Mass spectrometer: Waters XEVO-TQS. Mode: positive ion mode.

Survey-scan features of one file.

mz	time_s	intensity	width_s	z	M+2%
115.164	278	1.1e8	8	-	-
115.037	278	1.1e8	8	-	-
114.974	278	1.1e8	10	-	-
115.100	278	1.1e8	8	-	-
115.227	278	1.0e8	10	-	-
114.911	278	1.0e8	8	-	-
114.848	278	9.6e7	8	-	-
115.290	278	9.2e7	8	-	-
114.785	278	8.8e7	10	-	-
115.353	278	8.4e7	8	-	-
114.722	278	8.1e7	10	-	-
114.659	278	7.4e7	10	-	-
114.596	278	6.4e7	8	-	-
227.049	278	6.1e7	8	-	-
226.923	278	6.0e7	8	-	-
227.238	278	6.0e7	8	-	-
227.302	278	6.0e7	8	-	-
227.175	278	6.0e7	8	-	-
115.416	278	5.8e7	8	-	-
227.112	278	5.7e7	8	-	-
226.986	278	5.6e7	8	-	-
261.338	282	1.3e8	90	-	-
261.275	282	1.3e8	92	-	-
261.212	282	1.3e8	92	-	-
261.149	282	1.3e8	92	-	-
261.086	282	1.3e8	94	-	-
261.023	282	1.3e8	94	-	-
260.960	282	1.3e8	92	-	-
260.834	282	1.3e8	90	-	-
260.771	282	1.3e8	88	-	-
260.708	282	1.3e8	58	-	-
260.897	282	1.3e8	92	-	-
244.887	282	1.3e8	86	-	-
244.824	282	1.3e8	86	-	-
332.686	284	1.3e8	201	-	-
360.417	284	1.3e8	203	-	-
360.354	284	1.3e8	205	-	-
360.291	284	1.3e8	203	-	-
261.401	284	1.3e8	54	-	-
260.645	284	1.3e8	54	-	-
360.228	286	1.3e8	203	-	-
360.165	286	1.3e8	203	-	-
360.480	288	1.3e8	203	-	-
360.102	288	1.3e8	201	-	-
261.464	292	1.3e8	46	2	-
331.803	292	1.3e8	201	-	-
260.519	292	8.1e7	36	-	-
360.543	294	1.3e8	203	-	-
261.905	294	5.6e7	34	-	-
260.582	296	1.3e8	48	-	-
262.157	296	5.6e7	36	2	-
360.102	298	1.3e8	201	-	-
360.165	298	1.3e8	203	-	-
261.527	298	1.3e8	36	2	-
261.590	298	1.0e8	32	2	-
261.653	298	8.2e7	34	-	-
261.716	298	6.3e7	32	-	-
262.220	298	5.6e7	36	2	-
262.346	298	5.5e7	34	2	-
262.283	298	5.5e7	34	2	-
83.077	300	8.0e7	10	-	-
83.140	300	7.6e7	10	-	-
83.014	300	7.5e7	10	-	-
83.203	300	7.4e7	10	-	-
82.951	300	7.1e7	10	-	-
82.888	300	7.0e7	10	-	-
83.266	300	7.0e7	10	-	-
82.825	300	6.9e7	10	-	-
82.762	300	6.8e7	10	-	-
82.699	300	6.6e7	10	-	-
83.329	300	6.1e7	10	-	-
82.636	300	5.8e7	8	-	-
360.228	302	1.3e8	203	-	-
360.543	306	1.3e8	203	-	-
332.686	308	1.3e8	201	-	-
331.803	310	1.3e8	201	-	-
360.102	314	1.3e8	201	-	-
331.803	318	1.3e8	201	-	-
360.354	326	1.3e8	205	-	-
125.123	338	1.3e8	20	-	-
125.186	338	1.3e8	18	-	-
125.249	338	1.3e8	18	-	-
125.060	338	1.3e8	20	-	-
124.745	338	1.3e8	18	-	-
124.808	338	1.3e8	18	-	-
124.871	338	1.3e8	18	-	-
124.934	338	1.3e8	18	-	-
124.997	338	1.3e8	18	-	-
125.312	340	1.3e8	18	-	-
125.376	340	1.3e8	18	-	-
124.619	340	1.3e8	18	-	-
124.682	340	1.3e8	18	-	-
124.556	340	1.3e8	16	-	-
125.439	340	1.3e8	14	-	-
125.502	340	6.3e7	14	-	-
174.921	344	7.3e7	12	-	-
175.047	344	7.1e7	10	2	-
175.110	344	7.0e7	12	-	-
174.984	344	6.9e7	10	2	-
175.237	344	6.9e7	10	-	-
